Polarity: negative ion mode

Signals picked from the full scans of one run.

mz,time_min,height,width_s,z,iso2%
737.604,17.09,3.0e0,5,-,-
129.061,17.09,2.0e0,5,-,-
425.119,17.11,5.4e0,12,-,-
132.925,17.12,1.4e1,27,-,-
691.548,17.12,7.1e0,7,-,-
117.536,17.12,2.0e0,9,-,-
116.610,17.14,9.0e0,9,-,-
116.686,17.14,6.1e0,9,-,-
134.900,17.16,1.3e1,28,-,-
113.758,17.16,3.0e0,17,-,-
667.051,17.16,3.0e0,4,-,-
132.994,17.19,7.1e0,10,-,-
568.971,17.19,6.1e0,11,-,-
397.230,17.21,1.1e1,10,-,-
136.897,17.21,8.1e0,6,-,-
117.272,17.21,3.3e0,13,-,-
116.039,17.23,6.6e0,12,-,-
114.936,17.23,6.1e0,13,-,-
228.863,17.23,6.1e0,10,-,-
145.923,17.23,3.0e0,9,-,-
100.689,17.23,3.0e0,11,-,-
178.846,17.24,1.1e1,14,-,-
418.998,17.24,4.1e0,8,-,-
692.570,17.24,2.0e0,8,-,-
111.009,17.26,6.1e0,5,-,-
805.631,17.26,5.1e0,9,-,-
667.536,17.28,3.0e0,11,-,-
637.148,17.29,9.1e0,5,-,-
123.906,17.29,3.0e0,10,-,-
144.928,17.31,1.3e1,13,-,-
167.034,17.31,4.1e0,6,-,-
128.035,17.31,4.1e0,6,-,-
116.596,17.33,4.0e0,7,-,-
125.904,17.33,2.0e0,10,-,-
128.040,17.34,6.1e0,12,-,-
125.934,17.34,6.1e0,13,-,-
115.878,17.34,5.1e0,9,-,-
126.939,17.34,3.0e0,12,-,-
117.421,17.38,5.1e0,9,-,-
116.093,17.40,1.5e1,9,-,-
115.819,17.40,5.1e0,17,-,-
118.999,17.41,4.1e0,7,-,-
138.023,17.41,2.0e0,10,-,-
152.037,17.41,2.0e0,8,-,-
199.851,17.43,1.6e1,8,-,-
132.997,17.43,8.5e0,15,-,-
1071.235,17.43,3.0e0,11,-,-
100.490,17.43,2.0e0,7,-,-
180.842,17.45,4.1e0,21,-,-
723.596,17.45,3.0e0,12,-,-
1004.304,17.45,2.0e0,6,-,-
201.863,17.46,9.1e0,6,-,-
178.844,17.46,8.1e0,9,-,-
692.574,17.46,2.0e0,11,-,-
485.297,17.48,1.1e1,5,-,-
116.855,17.48,3.0e0,6,-,-
171.872,17.48,3.0e0,9,-,-
118.928,17.51,1.2e1,12,-,-
325.203,17.53,9.1e0,6,-,-
166.998,17.53,7.5e0,8,-,-
927.257,17.57,9.1e0,6,-,-
353.199,17.57,4.1e0,14,-,-
132.995,17.58,1.3e1,8,-,-
134.900,17.58,1.2e1,12,-,-
453.059,17.58,2.0e0,7,-,-
132.929,17.62,1.3e1,11,-,-
162.902,17.62,6.1e0,7,-,-
325.198,17.63,6.1e0,7,-,-
125.935,17.67,7.8e0,10,-,-
102.935,17.68,1.2e1,9,-,-
496.951,17.70,1.6e1,8,-,-
333.951,17.70,1.6e1,7,-,-
113.994,17.70,1.1e1,9,-,-
920.835,17.75,7.1e0,6,-,-
630.622,17.87,1.3e1,6,-,-
381.764,17.94,1.8e1,8,-,-
773.605,17.94,1.7e1,5,-,-
188.942,17.94,1.6e1,7,-,-
484.708,17.94,1.5e1,6,-,-
248.819,18.03,1.3e1,7,-,-
148.903,18.06,1.6e1,7,-,-
776.502,18.11,1.5e1,10,-,-
380.752,18.14,1.6e1,13,-,-
137.013,18.14,1.6e1,11,-,-
335.773,18.14,1.6e1,6,-,-
545.619,18.14,1.4e1,6,-,-
262.828,18.18,1.7e1,13,-,-
355.732,18.18,1.5e1,7,-,-
220.837,18.21,1.6e1,8,-,-
103.924,18.23,1.5e1,20,-,-
405.720,18.25,1.7e1,10,-,-
719.572,18.25,1.6e1,8,-,-
247.816,18.25,1.3e1,11,-,-
261.831,18.26,1.6e1,12,-,-
592.581,18.26,1.4e1,8,-,-
433.681,18.26,1.2e1,4,-,-
567.660,18.28,1.7e1,10,-,-
555.650,18.30,1.1e1,7,-,-
214.833,18.31,1.4e1,10,-,-
312.799,18.31,7.1e0,8,-,-
190.932,18.35,1.4e1,17,-,-
557.649,18.35,1.0e1,9,-,-
235.829,18.35,6.1e0,6,-,-
233.825,18.37,1.1e1,10,-,-
563.639,18.37,1.0e1,5,-,-
709.553,18.37,1.0e1,7,-,-
338.861,18.37,7.1e0,7,-,-
637.620,18.38,9.8e0,5,-,-
245.828,18.38,8.2e0,13,-,-
399.725,18.42,8.3e0,8,-,-
519.604,18.43,1.5e1,6,-,-
366.734,18.43,1.4e1,16,-,-
510.649,18.43,1.2e1,7,-,-
406.738,18.45,1.3e1,5,-,-
307.862,18.45,1.2e1,8,-,-
296.792,18.45,1.2e1,9,-,-
243.818,18.45,1.1e1,7,-,-
418.691,18.45,7.1e0,7,-,-
747.538,18.47,6.1e0,7,-,-
148.904,18.48,1.6e1,9,-,-
400.725,18.48,9.1e0,9,-,-
142.902,18.50,1.3e1,16,-,-
188.891,18.52,1.4e1,5,-,-
451.797,18.52,4.9e0,7,-,-
518.642,18.54,1.4e1,5,-,-
390.841,18.55,1.7e1,7,-,-
186.890,18.55,1.0e1,6,-,-
260.829,18.55,8.1e0,11,-,-
386.846,18.57,1.1e1,9,-,-
247.821,18.57,7.1e0,9,-,-
192.895,18.59,9.2e0,13,-,-
396.838,18.60,1.7e1,19,-,-
145.904,18.60,1.4e1,22,-,-
142.898,18.60,1.3e1,7,-,-
321.768,18.62,7.4e0,9,-,-
531.686,18.62,7.1e0,5,-,-
144.897,18.64,1.5e1,6,-,-
333.755,18.64,5.1e0,8,-,-
496.756,18.65,1.2e1,13,-,-
361.734,18.67,1.5e1,12,-,-
187.892,18.71,1.1e1,7,-,-
218.828,18.71,9.1e0,7,-,-
519.618,18.71,8.3e0,7,-,-
386.836,18.71,7.1e0,8,-,-
378.709,18.71,6.1e0,5,-,-
391.707,18.71,4.1e0,12,-,-
507.650,18.72,1.0e1,10,-,-
229.830,18.72,3.7e0,10,-,-
452.696,18.74,1.7e1,9,-,-
587.585,18.74,6.1e0,10,-,-
259.839,18.76,1.1e1,21,-,-
230.824,18.76,4.1e0,10,-,-
148.906,18.79,9.4e0,8,-,-
296.798,18.81,1.2e1,10,-,-
219.832,18.84,1.0e1,11,-,-
304.879,18.84,8.1e0,8,-,-
249.820,18.84,7.1e0,6,-,-
521.676,18.84,7.1e0,9,-,-
218.834,18.86,1.6e1,5,-,-
527.724,18.86,6.5e0,10,-,-
247.819,18.86,6.1e0,7,-,-
115.920,18.88,4.6e0,6,-,-
450.708,18.89,1.5e1,15,-,-
144.899,18.89,1.5e1,11,-,-
363.710,18.91,1.1e1,6,-,-
237.877,18.91,6.1e0,9,-,-
480.681,18.91,4.1e0,6,-,-
405.730,18.94,9.1e0,6,-,-
187.896,18.94,8.1e0,11,-,-
144.896,19.01,1.6e1,12,-,-
148.907,19.01,1.0e1,5,-,-
102.954,19.03,9.5e0,4,-,-
457.797,19.03,6.1e0,7,-,-
305.877,19.05,6.1e0,9,-,-
144.902,19.06,1.4e1,9,-,-
142.901,19.06,8.1e0,14,-,-
699.528,19.06,7.1e0,6,-,-
186.894,19.06,6.1e0,16,-,-
644.625,19.08,8.1e0,10,-,-
116.932,19.08,7.1e0,12,-,-
306.877,19.10,8.6e0,8,-,-
494.745,19.10,8.1e0,9,-,-
429.806,19.10,6.1e0,7,-,-
218.824,19.11,1.0e1,10,-,-
239.878,19.11,3.0e0,9,-,-
184.892,19.13,6.1e0,9,-,-
646.645,19.13,5.1e0,9,-,-
310.800,19.15,1.4e1,11,-,-
140.900,19.15,1.0e1,9,-,-
142.907,19.15,8.1e0,6,-,-
352.861,19.18,1.6e1,8,-,-
541.741,19.18,7.1e0,7,-,-
145.903,19.20,1.2e1,17,-,-
511.621,19.20,6.0e0,14,-,-
645.633,19.22,3.0e0,9,-,-
300.797,19.23,1.8e1,20,-,-
365.754,19.25,9.1e0,9,-,-
222.833,19.25,9.0e0,10,-,-
542.739,19.25,8.3e0,9,-,-
479.696,19.25,5.1e0,8,-,-
573.684,19.25,3.0e0,6,-,-
507.617,19.27,5.1e0,11,-,-
144.899,19.28,1.5e1,11,-,-
401.817,19.28,7.5e0,8,-,-
342.858,19.30,1.3e1,7,-,-
217.835,19.32,1.2e1,7,-,-
456.704,19.33,5.1e0,6,-,-
536.720,19.35,8.1e0,7,-,-
238.873,19.35,6.5e0,10,-,-
148.905,19.37,8.3e0,9,-,-
184.893,19.37,8.1e0,7,-,-
475.690,19.37,4.1e0,9,-,-
394.838,19.39,1.6e1,9,-,-
298.800,19.39,1.3e1,13,-,-
631.647,19.39,4.1e0,8,-,-
129.938,19.40,4.1e0,8,-,-
175.894,19.40,3.0e0,9,-,-
342.865,19.42,9.1e0,6,-,-
554.642,19.44,4.1e0,7,-,-
